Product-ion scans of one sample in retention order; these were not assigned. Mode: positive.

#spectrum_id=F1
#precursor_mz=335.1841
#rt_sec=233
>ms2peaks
80.025:13|155.114:11|161.961:3|
173.125:12|177.057:5|177.090:16|
209.074:8|219.067:12|247.003:7|
265.140:3|273.192:6|276.141:9|
277.147:15|279.125:10|279.185:6|
299.205:12|317.086:4|318.174:8|
319.194:7|333.172:6|333.203:8|
335.183:100
//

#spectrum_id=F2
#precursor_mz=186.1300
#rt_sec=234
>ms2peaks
107.081:5|116.981:6|117.006:5|
133.098:5|145.104:16|151.077:5|
161.099:3|163.113:100|164.120:5|
165.110:1|181.126:42|182.127:4|
183.127:7|186.131:71
//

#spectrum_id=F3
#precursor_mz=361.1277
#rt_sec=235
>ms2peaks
95.051:17|139.071:9|151.035:12|
165.096:11|167.071:20|171.119:11|
179.069:15|192.069:16|197.078:10|
219.031:13|251.079:10|255.105:17|
286.080:9|309.154:9|325.195:10|
328.088:12|329.098:41|330.107:18|
333.138:18|334.147:10|341.202:11|
343.108:14|343.228:11|347.117:11|
359.127:16|359.219:13|359.270:11|
361.123:100
//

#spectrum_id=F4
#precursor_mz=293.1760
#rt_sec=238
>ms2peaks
97.030:76|127.041:79|129.072:41|
163.108:47|173.130:42|207.135:51|
209.026:34|211.136:63|233.107:44|
233.154:72|235.126:62|251.107:56|
275.128:45|291.160:100
//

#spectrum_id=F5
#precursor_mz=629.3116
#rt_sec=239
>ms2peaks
146.099:17|165.063:16|184.076:11|
201.084:11|209.077:26|212.077:11|
223.072:35|225.074:12|226.083:13|
237.089:35|238.095:23|249.092:18|
250.102:14|251.109:18|279.138:94|
297.147:100|298.147:29|312.193:14|
313.091:11|315.167:47|335.146:13|
365.135:13|388.136:11|397.216:12|
399.198:13|418.151:11|431.121:11|
457.236:13
//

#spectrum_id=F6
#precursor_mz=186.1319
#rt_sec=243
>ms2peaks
93.038:7|110.107:5|117.070:3|
121.072:7|123.115:5|143.971:6|
145.102:16|163.086:5|163.113:100|
163.166:2|164.118:11|169.084:5|
181.124:41|182.128:6|186.131:86
//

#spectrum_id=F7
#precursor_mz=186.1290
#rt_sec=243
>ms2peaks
75.027:4|89.040:3|97.045:6|
99.063:11|109.098:10|111.045:3|
127.089:10|145.107:21|149.137:6|
161.099:4|163.115:97|164.115:20|
165.113:6|174.982:5|181.125:58|
181.951:8|182.132:5|186.129:100
//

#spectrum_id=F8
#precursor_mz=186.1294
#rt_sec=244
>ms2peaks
89.043:7|99.066:8|101.042:6|
105.049:8|107.081:6|127.091:12|
145.099:14|147.084:6|163.112:100|
164.112:8|167.103:6|181.124:39|
181.949:9|182.123:11|186.129:80
//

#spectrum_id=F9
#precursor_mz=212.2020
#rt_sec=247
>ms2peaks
84.962:5|85.063:7|99.044:7|
125.055:6|125.984:8|135.112:7|
144.005:6|151.110:9|162.013:5|
183.094:5|193.162:4|195.129:4|
212.198:100
//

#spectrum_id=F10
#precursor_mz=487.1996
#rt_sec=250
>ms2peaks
89.061:26|127.033:9|133.087:17|
156.110:11|163.112:9|165.086:9|
175.101:10|177.113:25|183.121:8|
184.109:9|197.115:8|219.069:9|
219.098:8|230.147:10|245.085:14|
249.170:10|264.110:11|271.102:13|
283.061:8|303.121:8|325.147:100|
326.144:35|355.209:9|359.258:8|
365.204:8|369.136:9|451.306:12|
454.298:8
//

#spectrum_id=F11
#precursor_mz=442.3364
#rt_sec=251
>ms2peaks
111.079:5|113.092:4|117.091:37|
131.086:4|133.082:6|153.093:4|
161.088:4|171.104:4|172.063:6|
175.133:44|181.050:4|181.081:3|
233.171:16|234.179:8|251.177:3|
265.159:6|267.159:3|277.181:9|
291.217:12|307.038:3|327.185:6|
347.214:4|378.247:5|389.237:4|
391.243:4|425.308:100|426.317:29|
442.332:24
//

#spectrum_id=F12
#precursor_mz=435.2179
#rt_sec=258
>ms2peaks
153.089:23|159.083:21|173.093:19|
183.077:21|185.093:27|187.088:24|
191.067:20|213.129:43|225.125:54|
243.117:18|247.106:20|251.146:19|
253.116:33|262.143:21|281.156:46|
311.158:21|321.140:23|321.161:28|
333.164:23|337.096:25|339.151:27|
357.169:61|375.207:19|397.207:49|
415.210:100|416.216:19|417.259:18|
433.270:19
//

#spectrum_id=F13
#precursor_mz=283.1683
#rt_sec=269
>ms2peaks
107.050:100|109.911:3|111.080:9|
121.066:8|134.107:8|137.128:10|
147.081:7|165.122:7|189.125:37|
192.967:3|229.016:4|251.114:5|
265.180:13|267.176:6|283.166:92
//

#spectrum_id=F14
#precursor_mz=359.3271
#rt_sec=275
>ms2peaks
107.085:11|109.102:16|154.137:6|
155.104:10|177.058:10|183.100:4|
183.169:7|198.975:11|213.107:9|
240.231:100|241.235:24|255.061:6|
263.022:9|275.202:7|284.784:5|
298.084:7|325.197:7|326.155:2|
331.142:7|340.182:6|343.693:6|
359.322:77
//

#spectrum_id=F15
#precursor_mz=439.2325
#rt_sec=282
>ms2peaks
97.069:14|109.106:15|133.087:15|
155.104:11|161.053:10|167.074:14|
175.070:13|179.076:11|183.065:9|
187.111:12|197.117:8|225.150:16|
229.144:9|251.127:9|258.976:9|
267.121:21|269.046:11|269.134:10|
277.082:11|284.181:10|306.168:15|
311.210:11|317.931:10|386.735:12|
392.264:13|407.277:14|437.293:29|
439.227:100
//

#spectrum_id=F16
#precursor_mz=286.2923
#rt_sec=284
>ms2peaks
75.041:2|93.068:2|97.064:3|
127.114:2|155.026:2|169.028:2|
217.072:3|217.169:1|233.152:5|
239.058:1|240.232:100|241.045:2|
241.195:1|241.232:17|242.235:3|
245.065:2|246.071:1|250.194:2|
252.207:1|265.251:2|267.276:1|
286.293:22
//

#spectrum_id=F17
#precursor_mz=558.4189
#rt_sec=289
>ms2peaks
89.058:47|102.070:55|117.091:98|
131.066:44|133.082:71|138.124:38|
151.116:43|171.095:38|175.133:37|
177.108:88|178.099:37|190.110:45|
213.098:51|221.148:38|233.164:100|
261.141:68|295.152:49|317.220:40|
349.252:38|356.146:44|387.195:40|
404.247:44|410.322:40|523.107:40|
541.392:81|542.402:45|542.487:47|
558.414:86
//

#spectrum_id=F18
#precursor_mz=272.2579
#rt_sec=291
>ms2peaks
93.066:7|95.083:11|97.064:11|
111.079:12|115.069:16|135.120:13|
147.047:9|179.148:12|192.178:2|
194.131:3|197.019:8|212.232:3|
236.178:15|237.146:7|254.251:58|
255.134:8|255.244:12|266.159:11|
272.255:100
//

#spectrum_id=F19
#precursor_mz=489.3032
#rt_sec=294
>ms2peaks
117.098:10|153.087:7|163.075:11|
176.116:10|180.986:7|197.041:8|
211.144:9|221.143:10|249.106:8|
249.193:8|261.133:8|265.144:7|
269.067:9|271.277:8|273.129:10|
285.098:7|292.189:7|309.206:8|
312.186:9|319.195:8|325.089:8|
411.215:11|453.279:7|457.364:7|
473.319:8|487.254:13|487.293:8|
489.303:100
//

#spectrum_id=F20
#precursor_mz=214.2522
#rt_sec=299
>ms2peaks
173.097:7|214.251:100
//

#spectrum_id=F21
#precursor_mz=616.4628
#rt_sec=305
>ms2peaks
89.061:23|101.062:29|117.089:75|
118.083:25|163.112:23|168.120:26|
175.130:100|177.053:23|189.109:38|
221.144:28|227.126:38|230.242:31|
233.170:53|242.039:23|289.105:23|
303.077:23|319.228:23|378.043:24|
458.235:24|519.283:22|530.143:26|
542.327:23|599.433:31|600.439:37|
601.350:40|613.321:25|614.323:27|
616.459:70
//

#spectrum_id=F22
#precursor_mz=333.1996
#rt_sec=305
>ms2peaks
101.056:16|133.100:9|151.039:12|
155.903:6|172.106:6|175.015:12|
179.104:10|185.125:20|217.115:35|
218.135:18|221.160:10|229.118:15|
233.147:15|237.025:11|243.222:15|
281.147:6|296.192:14|310.229:12|
313.243:5|315.174:9|315.245:13|
317.218:20|327.116:12|331.208:31|
331.297:13|333.201:100
//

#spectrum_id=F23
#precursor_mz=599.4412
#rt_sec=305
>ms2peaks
87.039:12|97.060:10|115.073:11|
117.092:86|118.092:14|122.085:9|
133.082:17|167.111:9|173.115:10|
175.133:100|176.133:22|177.116:11|
179.067:11|227.130:22|233.176:38|
234.170:10|244.124:12|291.217:28|
293.207:10|349.266:13|367.267:11|
454.188:9|527.269:23|541.395:10|
556.043:11|562.181:10|597.325:28|
599.443:52
//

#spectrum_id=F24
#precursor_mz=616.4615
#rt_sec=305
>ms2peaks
105.067:21|117.090:47|131.076:25|
133.083:34|175.134:61|176.135:23|
183.132:23|203.113:21|207.054:21|
227.125:27|233.175:35|235.133:25|
247.163:25|252.931:23|306.197:25|
309.217:20|367.270:21|409.226:22|
413.268:27|415.229:35|417.251:24|
432.273:20|433.286:20|584.339:21|
599.337:33|599.427:80|601.436:20|
616.455:100
//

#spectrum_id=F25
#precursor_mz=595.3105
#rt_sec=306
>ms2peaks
143.039:11|167.105:8|175.077:8|
175.108:10|177.114:9|205.127:8|
209.082:8|215.142:8|222.121:8|
249.148:9|271.152:9|296.128:11|
297.212:8|305.185:8|310.188:7|
339.181:9|363.229:11|392.231:8|
396.271:9|415.123:8|435.214:15|
437.242:8|464.258:11|562.402:8|
577.408:10|593.296:9|593.393:8|
595.311:100
//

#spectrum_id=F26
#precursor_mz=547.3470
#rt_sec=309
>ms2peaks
97.106:11|125.098:28|126.094:16|
143.105:22|170.090:14|189.111:28|
190.126:11|217.144:12|227.133:26|
245.138:12|289.180:12|295.192:10|
313.272:11|359.250:14|360.244:15|
369.223:12|369.238:15|371.209:10|
387.240:88|388.239:19|389.244:12|
431.277:15|489.274:10|511.332:18|
529.336:34|545.305:17|545.335:32|
547.354:100
//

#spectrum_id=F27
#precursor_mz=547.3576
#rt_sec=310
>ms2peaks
95.049:15|125.095:15|127.110:9|
149.023:9|194.169:9|200.136:12|
204.061:10|213.118:9|225.104:12|
227.127:12|245.146:13|247.125:10|
279.205:8|288.169:9|316.202:10|
369.220:19|387.237:35|427.316:8|
435.242:9|449.301:9|509.373:12|
511.325:11|529.334:43|530.334:16|
544.341:11|545.262:19|545.348:36|
547.355:100
//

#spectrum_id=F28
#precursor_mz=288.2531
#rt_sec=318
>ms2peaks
88.080:9|106.088:70|107.092:4|
125.094:4|147.074:2|160.953:6|
163.111:4|227.126:7|227.171:5|
227.196:20|228.024:4|232.164:5|
239.030:5|239.252:5|247.213:5|
268.267:4|269.176:4|269.260:6|
270.252:6|271.212:8|273.146:4|
288.249:100
//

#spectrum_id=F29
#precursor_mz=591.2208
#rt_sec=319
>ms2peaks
133.088:23|137.060:100|138.062:14|
151.078:24|157.107:17|159.062:12|
161.068:12|163.076:12|171.093:11|
175.079:25|189.090:33|203.105:55|
205.049:86|209.053:11|228.134:17|
237.174:16|247.059:62|289.147:69|
290.163:15|311.129:19|327.164:44|
328.157:20|335.240:13|421.250:11|
467.169:24|555.314:13|574.329:11|
591.217:23
//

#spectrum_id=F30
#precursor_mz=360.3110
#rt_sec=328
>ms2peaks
81.069:40|96.092:23|111.077:29|
125.056:23|130.083:31|132.103:23|
165.095:19|167.104:24|181.167:18|
183.111:24|201.147:25|209.047:20|
219.097:21|220.107:25|225.130:24|
227.205:19|241.080:12|253.211:24|
255.228:100|257.908:20|261.185:30|
277.144:25|279.238:46|325.222:15|
338.200:26|341.295:21|343.262:18|
344.274:25
//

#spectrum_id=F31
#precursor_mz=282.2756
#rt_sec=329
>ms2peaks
79.913:20|147.116:59|229.188:55|
252.279:78|264.279:39|265.177:100|
265.218:60
//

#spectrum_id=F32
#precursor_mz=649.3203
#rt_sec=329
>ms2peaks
189.107:7|198.047:9|205.079:7|
215.019:7|215.099:8|227.092:8|
228.132:11|235.097:9|249.054:9|
251.089:7|255.191:9|284.103:7|
299.197:16|332.162:10|352.230:8|
359.236:7|361.262:7|373.237:7|
389.241:7|395.102:7|441.243:8|
521.307:8|524.288:10|551.378:12|
594.386:9|612.286:8|647.369:15|
649.324:100
//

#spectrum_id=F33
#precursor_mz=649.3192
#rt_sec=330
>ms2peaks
123.039:13|134.067:18|143.108:17|
151.114:13|171.093:12|173.082:13|
174.115:15|179.075:21|213.166:14|
224.164:12|227.131:18|227.172:16|
249.098:20|324.188:13|332.221:21|
377.231:17|441.256:13|442.274:17|
462.333:13|470.287:13|519.324:12|
563.353:13|628.356:16|633.387:16|
635.332:14|647.352:30|647.419:35|
649.322:100
//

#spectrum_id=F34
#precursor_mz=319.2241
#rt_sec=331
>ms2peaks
93.077:12|157.083:8|165.089:2|
181.155:9|191.183:10|232.061:10|
235.166:10|260.230:10|261.124:9|
263.081:8|270.281:6|271.124:10|
290.147:8|294.976:12|303.292:9|
307.098:11|317.204:14|317.281:2|
319.223:100
//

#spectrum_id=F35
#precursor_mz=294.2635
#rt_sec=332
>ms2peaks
89.058:9|97.026:5|133.085:12|
151.095:25|179.104:7|193.123:6|
213.151:4|215.206:7|272.992:5|
277.237:100|278.237:12|288.968:1|
292.225:6
//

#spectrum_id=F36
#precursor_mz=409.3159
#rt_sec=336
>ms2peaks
89.060:9|95.081:12|127.146:13|
133.084:54|134.089:10|171.180:12|
177.083:14|177.118:22|189.163:9|
211.135:8|215.195:22|216.201:10|
227.124:13|239.144:20|241.018:11|
241.184:13|243.133:15|255.166:16|
259.220:19|260.241:8|263.086:9|
268.181:8|283.173:55|339.223:8|
347.254:10|365.282:9|392.274:9|
409.320:100
//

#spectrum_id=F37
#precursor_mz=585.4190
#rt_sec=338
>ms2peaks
89.060:25|95.083:17|117.093:15|
133.082:15|134.093:14|171.099:17|
175.151:12|177.108:26|189.114:28|
215.134:12|215.201:21|227.128:100|
259.224:24|293.139:12|328.178:13|
381.218:14|397.220:37|398.219:21|
399.237:93|400.220:12|415.232:70|
493.368:12|509.136:12|551.318:42|
569.336:60|570.328:29|583.344:15|
585.421:58
//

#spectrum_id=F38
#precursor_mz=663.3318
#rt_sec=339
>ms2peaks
121.061:4|171.102:6|177.106:5|
187.145:4|228.142:5|249.110:5|
250.115:6|255.206:4|309.117:5|
309.187:5|311.028:4|332.263:5|
346.216:4|401.252:5|437.218:7|
438.217:4|456.256:4|475.241:7|
522.262:4|527.242:4|546.352:4|
611.302:4|625.323:5|660.381:4|
660.405:5|661.367:6|661.429:4|
663.335:100
//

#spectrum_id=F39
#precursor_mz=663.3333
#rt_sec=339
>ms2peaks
99.053:4|134.107:4|171.119:4|
205.127:6|211.100:6|217.126:5|
227.127:4|229.126:4|249.107:25|
251.123:3|253.138:3|258.279:3|
267.114:3|271.200:3|311.259:3|
327.206:3|369.196:3|369.226:4|
401.235:3|437.211:4|449.307:3|
471.297:4|475.230:4|476.229:5|
645.370:3|661.398:5|661.453:4|
663.337:100
//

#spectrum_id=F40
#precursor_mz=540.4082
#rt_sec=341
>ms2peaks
101.065:30|110.070:30|125.096:28|
143.112:27|151.117:25|157.126:68|
169.121:24|185.115:33|185.132:22|
194.131:23|199.173:45|213.107:23|
223.139:26|227.201:34|247.098:34|
249.116:33|249.151:30|277.187:22|
363.264:22|367.203:25|372.202:22|
399.871:26|419.284:22|505.352:39|
523.379:61|524.394:27|525.330:23|
540.412:100
//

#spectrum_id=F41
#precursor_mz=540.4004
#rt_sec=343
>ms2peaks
95.085:32|97.066:44|112.082:32|
117.089:26|154.099:33|157.122:51|
165.124:28|187.146:30|207.135:25|
209.147:27|225.150:29|228.114:26|
235.086:32|243.215:34|247.144:32|
253.157:32|255.156:45|311.160:30|
317.179:28|383.192:26|419.165:27|
425.231:31|425.255:25|469.282:31|
485.321:26|503.349:28|516.511:38|
540.404:100
//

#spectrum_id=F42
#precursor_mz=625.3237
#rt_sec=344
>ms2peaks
125.093:4|169.191:5|181.091:4|
187.943:4|227.165:4|227.926:7|
229.980:4|245.941:5|248.914:5|
251.120:5|271.938:5|291.942:4|
308.930:4|311.919:4|315.197:4|
316.943:4|371.979:5|396.950:4|
437.199:6|455.984:7|540.003:9|
558.016:4|605.408:5|622.029:100|
623.030:42|623.339:9|623.402:4|
625.320:28
//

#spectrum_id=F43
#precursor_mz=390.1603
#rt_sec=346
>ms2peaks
95.087:10|107.089:17|135.076:14|
149.023:14|159.121:13|191.177:25|
213.112:13|233.178:10|243.157:37|
259.157:10|263.205:9|265.178:8|
269.248:100|270.258:31|271.267:15|
305.151:9|305.196:12|306.211:14|
309.157:18|323.154:12|355.143:15|
363.189:8|367.146:22|385.167:37|
387.151:10|388.205:7|388.257:9|
388.344:78
//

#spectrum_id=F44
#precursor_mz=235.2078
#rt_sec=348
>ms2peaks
81.070:71|95.087:96|107.083:36|
122.111:62|133.100:64|137.132:56|
161.133:66|164.141:65|178.107:59|
189.163:35|190.171:62|217.195:100
//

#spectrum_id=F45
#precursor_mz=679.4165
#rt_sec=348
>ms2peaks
119.084:3|134.091:3|155.150:4|
159.081:3|171.106:3|199.116:3|
211.092:3|221.132:3|233.076:3|
235.138:3|277.206:3|280.131:3|
291.177:4|345.159:3|351.217:3|
367.156:3|367.208:3|409.164:2|
423.840:3|453.253:3|485.302:3|
491.307:12|492.338:3|643.337:3|
664.382:5|677.353:19|677.472:2|
679.416:100
//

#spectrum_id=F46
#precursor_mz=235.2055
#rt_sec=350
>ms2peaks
109.106:89|123.077:60|123.120:34|
147.114:84|151.151:80|161.130:49|
167.039:100|179.121:62|217.100:76|
217.194:60
//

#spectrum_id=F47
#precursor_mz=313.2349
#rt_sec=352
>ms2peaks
105.069:7|109.062:4|109.097:2|
171.008:5|189.165:3|195.170:4|
198.069:5|203.039:5|243.205:6|
249.104:2|249.219:3|257.226:7|
263.248:4|271.233:4|289.142:5|
293.197:2|294.228:2|295.193:4|
295.234:4|311.188:4|311.330:4|
313.232:100
//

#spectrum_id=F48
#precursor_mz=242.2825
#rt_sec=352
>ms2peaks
99.045:14|113.096:18|143.110:15|
153.096:21|164.083:9|168.109:18|
197.147:15|197.185:15|200.169:14|
207.170:18|209.156:15|242.279:100
//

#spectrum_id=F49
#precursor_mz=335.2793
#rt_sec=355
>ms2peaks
85.104:4|89.059:19|90.065:7|
91.069:3|96.089:4|97.100:2|
107.067:3|109.076:2|133.088:14|
134.082:3|141.161:3|177.111:11|
185.189:2|195.126:61|195.766:3|
197.130:4|205.118:1|229.218:8|
243.139:2|245.074:3|247.245:2|
274.237:3|280.975:2|291.252:5|
292.266:2|327.121:3|333.673:2|
335.280:100
//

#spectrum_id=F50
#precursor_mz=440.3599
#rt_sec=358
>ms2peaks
89.062:10|93.069:4|123.076:4|
131.090:6|133.084:18|136.107:6|
175.094:4|177.111:14|184.073:3|
188.081:5|196.131:4|213.163:4|
229.213:7|239.142:6|261.036:4|
273.242:7|274.239:5|283.169:41|
301.104:4|301.214:4|335.277:7|
379.308:4|403.243:4|403.304:4|
423.331:100|424.335:22|425.339:9|
440.358:59
//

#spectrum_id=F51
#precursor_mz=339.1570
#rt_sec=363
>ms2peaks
135.114:14|147.113:11|160.946:16|
165.097:20|228.130:16|252.058:8|
253.091:15|277.186:15|291.232:7|
304.234:11|319.227:13|339.154:100
//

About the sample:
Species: Homo sapiens
Mass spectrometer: maXis
Preparation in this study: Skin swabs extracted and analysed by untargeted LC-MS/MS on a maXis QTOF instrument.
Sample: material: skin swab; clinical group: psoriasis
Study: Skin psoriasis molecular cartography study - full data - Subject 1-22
